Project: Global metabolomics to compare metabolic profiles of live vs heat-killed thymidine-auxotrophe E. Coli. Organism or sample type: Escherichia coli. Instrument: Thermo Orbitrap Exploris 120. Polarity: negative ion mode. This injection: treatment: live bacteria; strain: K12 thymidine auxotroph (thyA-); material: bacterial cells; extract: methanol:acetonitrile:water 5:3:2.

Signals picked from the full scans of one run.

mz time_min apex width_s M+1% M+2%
239.094 3.43 7.1e4 3 - -
788.440 3.43 6.7e4 3 - -
144.041 3.43 6.5e4 2 - -
474.388 3.44 1.5e5 3 - -
365.294 3.44 1.1e5 2 - -
379.082 3.44 1.1e5 3 - -
559.308 3.44 9.8e4 2 - -
457.275 3.44 8.7e4 4 - -
596.453 3.44 1.6e5 9 - -
389.326 3.44 1.5e5 7 - -
468.290 3.44 1.4e5 6 - -
595.370 3.44 1.0e5 3 - -
161.100 3.44 8.8e4 3 - -
419.133 3.44 8.6e4 7 - -
587.323 3.44 8.6e4 2 - -
695.541 3.44 7.3e4 2 - -
365.280 3.45 4.9e5 16 - -
573.322 3.45 2.0e5 5 - -
515.362 3.45 1.1e5 3 - -
218.941 3.45 1.1e5 6 - -
438.307 3.45 9.9e4 2 - -
413.231 3.45 8.7e4 6 - -
729.598 3.45 6.5e4 2 - -
829.566 3.45 1.1e5 3 - -
728.596 3.45 8.7e4 7 - -
145.027 3.45 1.1e5 9 - -
523.341 3.45 1.1e5 3 - -
348.093 3.45 1.0e5 5 - -
343.181 3.45 1.0e5 3 - -
899.623 3.45 8.5e4 2 - -
117.021 3.45 6.5e4 2 - -
739.514 3.46 2.8e5 21 - -
773.469 3.46 2.2e5 12 - -
759.528 3.46 1.4e5 12 - -
604.355 3.46 1.2e5 3 - -
119.947 3.46 1.0e5 8 - -
661.359 3.46 7.2e4 5 - -
420.155 3.46 2.3e5 2 - -
652.518 3.46 2.0e5 2 - -
501.230 3.46 1.2e5 10 - -
828.569 3.46 1.1e5 3 - -
132.868 3.46 8.2e4 9 - -
720.435 3.46 7.9e4 2 - -
382.263 3.46 7.5e4 2 - -
79.502 3.46 6.4e4 2 - -
650.521 3.47 3.8e5 38 - -
509.329 3.47 2.0e5 4 - -
591.343 3.47 1.3e5 4 - -
82.972 3.47 1.1e5 4 - -
248.582 3.47 9.2e4 3 - -
662.378 3.47 8.3e4 4 - -
551.363 3.47 7.0e4 3 - -
509.383 3.47 3.7e5 7 - -
83.025 3.47 3.4e5 2 - -
727.496 3.47 1.7e5 3 - -
816.496 3.47 1.5e5 5 - -
611.384 3.47 1.1e5 10 - -
691.529 3.47 1.0e5 2 - -
266.151 3.47 1.0e5 5 - -
161.914 3.47 8.6e4 3 - -
513.303 3.48 1.0e5 2 - -
169.388 3.48 9.8e4 2 - -
587.323 3.48 9.6e4 11 - -
168.989 3.48 7.3e4 4 - -
149.995 3.49 1.0e5 4 - -
669.298 3.49 9.2e4 8 - -
160.937 3.49 8.6e4 2 - -
96.020 3.49 7.9e4 4 - -
126.905 3.49 7.5e4 3 - -
457.275 3.49 7.3e4 2 - -
395.239 3.49 1.5e5 5 - -
928.577 3.49 9.6e4 4 - -
719.487 3.49 9.4e4 1 - -
751.641 3.49 8.6e4 2 - -
370.262 3.50 5.2e5 46 - -
525.374 3.50 4.8e5 36 - -
758.526 3.50 4.4e5 16 - -
367.246 3.50 3.7e5 6 - -
91.317 3.50 2.3e5 2 - -
703.591 3.50 1.5e5 6 - -
251.096 3.50 1.4e5 6 - -
695.541 3.50 1.3e5 3 - -
511.334 3.50 1.3e5 4 - -
179.071 3.50 1.0e5 2 - -
453.271 3.50 9.4e4 7 - -
309.174 3.50 9.2e4 7 - -
429.214 3.50 8.5e4 2 - -
484.331 3.50 7.8e4 3 - -
623.216 3.50 6.5e4 2 - -
365.250 3.50 5.6e5 5 - -
514.358 3.50 4.4e5 53 - -
677.512 3.50 2.9e5 46 - -
218.941 3.50 1.3e5 4 - -
169.389 3.50 1.2e5 3 - -
109.016 3.50 9.8e4 2 - -
611.329 3.50 9.0e4 4 - -
755.654 3.50 8.8e4 5 - -
716.426 3.50 7.9e4 2 - -
706.584 3.50 3.0e5 2 - -
823.645 3.50 2.0e5 14 - -
389.293 3.50 1.7e5 4 - -
447.244 3.50 1.2e5 15 - -
306.201 3.50 1.0e5 2 - -
229.067 3.50 1.0e5 2 - -
764.423 3.50 9.3e4 2 - -
584.401 3.50 9.2e4 2 - -
729.599 3.50 8.9e4 3 - -
661.376 3.51 1.9e5 10 - -
160.911 3.51 1.3e5 4 - -
773.633 3.51 1.3e5 5 - -
415.292 3.51 1.2e5 6 - -
468.289 3.51 1.1e5 1 - -
573.332 3.51 1.1e5 3 - -
714.487 3.51 9.0e4 3 - -
509.386 3.52 4.0e5 8 - -
437.305 3.52 4.0e5 27 - -
389.326 3.52 1.3e5 1 - -
796.587 3.52 9.7e4 6 - -
307.194 3.52 9.6e4 1 - -
275.060 3.52 8.4e4 2 - -
365.297 3.52 7.8e4 2 - -
375.070 3.52 7.6e4 2 - -
501.230 3.52 6.8e4 5 - -
509.330 3.52 2.0e5 13 - -
538.396 3.52 1.4e5 7 - -
792.405 3.52 1.2e5 4 67 -
118.016 3.52 1.1e5 5 - -
727.632 3.52 9.7e4 7 - -
667.314 3.52 8.3e4 3 - -
821.647 3.53 3.9e5 35 79 -
575.248 3.53 1.5e5 3 - -
824.647 3.53 1.5e5 8 - -
365.290 3.53 1.1e5 6 - -
138.890 3.53 1.1e5 2 - -
281.129 3.53 1.0e5 7 - -
369.241 3.53 9.4e4 14 - -
630.371 3.53 8.4e4 6 - -
166.994 3.53 5.9e4 2 - -
369.268 3.53 4.7e5 13 - -
524.381 3.53 4.0e5 41 - -
742.539 3.53 2.4e5 2 - -
693.545 3.53 2.0e5 11 - -
820.563 3.53 1.4e5 3 - -
239.094 3.53 1.1e5 9 - -
523.341 3.53 1.1e5 3 - -
280.974 3.53 9.0e4 8 - -
365.237 3.53 8.9e4 4 - -
169.888 3.53 8.6e4 2 - -
156.866 3.53 8.3e4 3 - -
429.245 3.53 7.6e4 2 - -
595.370 3.53 7.1e4 3 - -
750.592 3.54 6.8e5 38 - -
749.534 3.54 6.2e5 3 49 -
737.517 3.54 5.4e5 32 - -
489.372 3.54 4.8e5 5 40 36
731.436 3.54 4.8e5 45 - -
659.379 3.54 4.1e5 42 - -
75.617 3.54 2.6e5 38 - -
521.220 3.54 2.5e5 2 - -
707.578 3.54 2.0e5 5 - -
127.341 3.54 1.8e5 9 - -
650.305 3.54 1.7e5 5 - -
509.394 3.54 1.7e5 3 - -
788.498 3.54 1.5e5 2 - -
149.905 3.54 1.4e5 5 - -
833.506 3.54 1.4e5 3 - -
197.077 3.54 1.3e5 2 - -
351.069 3.54 1.2e5 16 - -
828.569 3.54 1.2e5 11 - -
817.493 3.54 1.1e5 18 - -
279.054 3.54 7.7e4 4 - -
764.422 3.54 7.5e4 2 - -
425.071 3.54 7.1e4 2 - -
740.516 3.54 1.7e5 7 - -
517.261 3.54 1.4e5 3 - -
396.296 3.54 1.4e5 6 - -
169.389 3.54 1.3e5 5 - -
753.591 3.54 1.3e5 10 - -
691.529 3.54 1.0e5 2 - -
801.565 3.54 9.3e4 3 - -
701.539 3.54 8.9e4 3 - -
717.516 3.54 8.8e4 3 - -
754.550 3.54 1.6e5 32 - -
726.501 3.54 1.6e5 5 - -
397.235 3.54 1.2e5 15 - -
413.231 3.54 8.5e4 3 - -
749.634 3.54 8.4e4 4 - -
501.248 3.55 1.2e5 11 - -
162.866 3.55 1.2e5 5 - -
160.937 3.55 9.8e4 4 - -
816.495 3.55 8.1e4 1 - -
204.992 3.55 6.2e4 2 - -
144.041 3.55 7.0e4 3 - -
83.025 3.56 5.4e5 2 - -
389.326 3.56 1.2e5 2 - -
510.390 3.56 1.0e5 8 - -
379.083 3.56 1.0e5 3 - -
575.249 3.56 9.0e4 2 - -
480.119 3.56 7.9e4 3 - -
504.211 3.56 6.7e4 1 - -
434.169 3.56 6.7e4 3 - -
677.588 3.56 3.0e5 38 - -
91.317 3.56 2.3e5 5 - -
815.493 3.56 1.8e5 18 - -
349.073 3.56 1.2e5 8 - -
169.834 3.56 1.2e5 5 - -
458.261 3.56 1.2e5 14 - -
423.145 3.57 1.7e5 6 - -
280.051 3.57 1.2e5 14 - -
75.009 3.57 1.1e5 9 - -
618.485 3.57 1.1e5 4 - -
402.141 3.57 1.6e5 3 - -
355.029 3.57 9.9e4 5 - -
468.290 3.57 8.9e4 5 - -
156.945 3.58 1.5e5 4 - -
694.547 3.58 1.1e5 15 - -
137.941 3.58 9.3e4 2 - -
623.215 3.58 7.8e4 3 - -
662.378 3.58 7.7e4 2 - -
291.066 3.58 1.8e5 8 - -
277.068 3.58 1.5e5 19 - -
365.239 3.58 1.2e5 3 - -
445.372 3.58 1.2e5 2 - -
306.201 3.58 1.2e5 3 - -
429.213 3.58 9.9e4 4 - -
728.596 3.58 7.9e4 2 - -
136.899 3.58 7.2e4 3 - -
379.252 3.59 4.0e5 3 29 -
125.900 3.59 1.6e5 5 - -
757.656 3.59 1.4e5 3 - -
728.498 3.59 1.3e5 8 - -
796.587 3.59 1.1e5 2 - -
202.997 3.59 7.0e4 5 - -
583.398 3.59 2.1e5 18 - -
336.966 3.59 1.3e5 16 - -
281.044 3.59 8.6e4 7 - -
251.096 3.59 8.6e4 2 - -
551.363 3.59 8.1e4 3 - -
797.556 3.59 1.4e5 6 - -
515.362 3.59 8.9e4 9 - -
701.539 3.59 8.7e4 4 - -
453.271 3.59 8.4e4 4 - -
421.156 3.59 7.8e4 4 - -
169.888 3.59 7.1e4 3 - -
279.053 3.59 6.2e4 3 - -
415.211 3.60 1.2e5 12 - -
726.588 3.60 1.0e5 2 - -
615.567 3.60 1.0e5 1 - -
407.061 3.60 9.7e4 14 - -
447.244 3.60 9.7e4 6 - -
631.365 3.60 8.1e4 3 - -
768.667 3.60 6.6e4 3 - -
365.250 3.60 4.9e5 10 - -
365.240 3.60 1.2e5 3 - -
679.508 3.60 1.2e5 2 - -
72.943 3.60 1.2e5 20 - -
229.067 3.60 1.1e5 6 - -
829.564 3.60 9.6e4 6 - -
413.231 3.60 8.6e4 4 - -
719.345 3.60 8.0e4 2 - -
398.258 3.60 6.6e4 4 - -
65.372 3.60 5.9e4 2 - -
439.301 3.61 2.3e5 32 - -
657.453 3.61 8.5e4 2 - -
392.317 3.61 8.0e4 3 - -
582.404 3.61 1.8e5 8 - -
596.453 3.61 1.6e5 6 - -
720.435 3.61 8.3e4 2 - -
725.284 3.61 7.6e4 2 - -
134.897 3.62 1.9e5 1 - -
109.016 3.62 7.2e4 4 - -
490.375 3.62 6.5e4 1 - -
118.927 3.63 4.9e5 5 - -
395.239 3.63 1.3e5 3 - -
197.077 3.63 1.2e5 6 - -
568.866 3.63 1.1e5 8 - -
169.388 3.63 1.1e5 4 - -
157.863 3.63 1.1e5 7 - -
344.175 3.63 6.8e5 46 - -
705.581 3.63 3.5e5 16 - -
365.284 3.63 2.3e5 2 - -
513.303 3.63 1.5e5 7 - -
630.370 3.63 1.2e5 2 - -
618.485 3.63 1.1e5 2 - -
339.230 3.63 1.1e5 10 - -
135.902 3.63 1.0e5 6 - -
761.510 3.63 9.1e4 5 - -
438.307 3.63 7.9e4 2 - -
83.025 3.63 6.0e5 1 - -
581.402 3.63 4.1e5 37 - -
286.969 3.63 1.8e5 29 - -
351.087 3.63 1.3e5 6 - -
149.905 3.63 1.1e5 6 - -
383.238 3.63 6.0e4 1 - -
134.897 3.64 1.8e5 1 - -
587.323 3.64 9.8e4 4 - -
132.868 3.64 9.1e4 3 - -
343.041 3.64 8.1e4 4 - -
344.170 3.64 2.3e5 14 - -
91.317 3.64 1.9e5 2 - -
116.934 3.64 1.3e5 2 - -
529.297 3.64 9.4e4 9 - -
798.558 3.64 8.9e4 4 - -
501.247 3.65 1.1e5 5 - -
94.981 3.65 7.1e4 2 - -
365.280 3.65 3.9e5 6 - -
713.426 3.66 3.5e5 9 - -
70.946 3.66 1.6e5 21 - -
816.496 3.66 1.3e5 5 - -
349.073 3.66 9.6e4 6 - -
716.425 3.66 7.3e4 2 - -
447.235 3.66 3.8e5 29 - -
509.387 3.66 3.4e5 5 - -
159.939 3.66 3.4e5 13 - -
91.317 3.66 2.0e5 1 - -
797.556 3.66 1.6e5 3 - -
615.371 3.66 1.5e5 8 - -
339.231 3.66 1.2e5 2 - -
169.389 3.66 1.2e5 5 - -
160.937 3.66 1.2e5 7 - -
218.941 3.66 1.1e5 6 - -
419.169 3.66 1.1e5 4 - -
371.254 3.66 9.3e4 2 - -
457.275 3.66 9.0e4 2 - -
369.241 3.66 8.7e4 4 - -
393.312 3.66 7.8e4 2 - -
702.542 3.66 7.2e4 3 - -
675.534 3.66 7.0e4 2 - -
453.318 3.66 7.0e4 4 - -
275.071 3.67 3.6e5 22 - -
118.933 3.67 1.9e5 7 - -
134.897 3.67 1.8e5 2 - -
402.142 3.67 1.2e5 6 - -
729.598 3.67 1.2e5 4 - -
137.941 3.67 1.1e5 4 - -
592.336 3.67 1.1e5 2 - -
525.201 3.67 9.7e4 3 - -
604.355 3.67 9.7e4 8 - -
565.245 3.67 8.8e4 13 - -
162.866 3.67 7.8e4 2 - -
703.590 3.67 1.6e5 5 - -
293.176 3.67 8.7e4 5 - -
145.027 3.67 8.2e4 2 - -
642.575 3.67 7.5e4 2 - -
138.020 3.67 6.0e4 3 - -
365.250 3.68 3.6e5 4 - -
389.292 3.68 1.7e5 4 - -
367.249 3.68 1.2e5 2 - -
748.521 3.68 9.8e4 3 - -
761.561 3.68 8.2e4 2 - -
425.071 3.68 7.8e4 5 - -
349.091 3.68 4.1e5 59 - -
759.508 3.68 3.1e5 10 74 -
132.954 3.68 2.8e5 5 - -
445.256 3.68 2.4e5 6 - -
127.341 3.68 1.5e5 4 - -
575.248 3.68 1.1e5 6 - -
156.866 3.68 1.0e5 6 - -
540.394 3.68 7.9e4 2 - -
369.268 3.68 4.0e5 4 - -
365.284 3.68 1.7e5 3 - -
669.298 3.68 1.1e5 5 - -
278.055 3.69 2.7e5 8 - -
753.647 3.69 2.6e5 3 - -
137.024 3.69 1.1e5 10 - -
371.138 3.69 9.5e4 4 - -
759.529 3.69 9.2e4 2 - -
343.181 3.69 8.8e4 2 - -
484.331 3.69 7.6e4 3 - -
453.271 3.69 1.6e5 5 - -
538.396 3.69 1.5e5 2 - -
717.526 3.69 1.4e5 4 - -
779.571 3.69 1.2e5 6 - -
729.527 3.69 1.1e5 2 - -
467.287 3.70 5.4e5 9 - -
788.418 3.70 3.1e5 4 - -
535.413 3.70 2.4e5 4 - -
561.356 3.70 2.0e5 1 - -
341.044 3.70 1.7e5 9 - -
657.461 3.70 1.5e5 11 - -
724.622 3.70 1.4e5 2 - -
573.323 3.70 1.4e5 2 - -
350.109 3.70 1.4e5 3 - -
773.634 3.70 1.3e5 9 - -
161.100 3.70 1.0e5 3 - -
744.555 3.70 9.9e4 2 - -
128.035 3.70 3.9e5 3 - -
732.609 3.70 3.8e5 4 - -
365.164 3.70 3.4e5 5 - -
730.602 3.70 2.0e5 4 - -
407.266 3.70 1.7e5 4 - -
611.384 3.70 1.6e5 4 - -
611.329 3.70 1.5e5 2 - -
820.563 3.70 1.4e5 3 - -
575.874 3.70 1.4e5 2 - -
674.477 3.70 1.2e5 4 - -
728.595 3.70 1.1e5 6 - -
313.114 3.70 1.0e5 9 - -
596.453 3.70 9.9e4 2 - -
642.575 3.70 9.8e4 2 - -
